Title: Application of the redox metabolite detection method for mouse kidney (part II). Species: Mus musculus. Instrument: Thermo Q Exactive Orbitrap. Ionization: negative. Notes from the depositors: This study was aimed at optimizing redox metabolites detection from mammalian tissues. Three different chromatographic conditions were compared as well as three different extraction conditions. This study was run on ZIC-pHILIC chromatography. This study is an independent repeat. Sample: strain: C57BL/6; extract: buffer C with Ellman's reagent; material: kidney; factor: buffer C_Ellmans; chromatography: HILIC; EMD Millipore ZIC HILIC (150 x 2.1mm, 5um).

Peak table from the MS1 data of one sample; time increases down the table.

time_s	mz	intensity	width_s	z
629	330.953	1.2e5	11	-
629	169.992	9.8e4	17	-
629	498.967	9.3e4	10	-
629	366.974	8.8e4	9	-
629	189.004	8.6e4	17	-
629	379.930	7.8e4	9	-
631	445.017	8.6e5	10	1
631	411.060	1.1e5	7	-
631	400.990	1.1e5	10	-
632	307.007	5.3e5	13	1
632	282.065	4.8e5	14	-
632	357.948	4.7e5	14	-
632	276.084	2.6e5	9	1
632	174.017	2.1e5	22	-
632	140.017	1.8e5	15	-
632	395.028	1.8e5	10	1
632	136.950	1.2e5	24	-
632	287.136	1.2e5	15	-
632	377.922	1.1e5	12	-
632	622.072	9.7e4	16	-
632	201.004	9.5e4	17	-
632	166.023	8.5e4	35	-
632	596.945	8.5e4	7	-
632	329.005	8.5e4	7	-
634	281.031	1.0e6	10	1
634	177.004	6.6e5	15	-
634	326.989	5.7e5	10	-
634	219.978	5.0e5	11	-
634	271.105	4.9e5	13	1
634	259.971	4.4e5	14	-
634	335.966	3.4e5	12	-
634	420.022	3.1e5	12	-
634	133.009	2.6e5	9	-
634	333.027	2.0e5	15	-
634	444.033	1.8e5	12	-
634	351.038	1.8e5	15	-
634	141.009	1.5e5	11	-
634	269.091	1.4e5	15	-
634	319.012	1.1e5	9	-
634	813.962	1.1e5	9	-
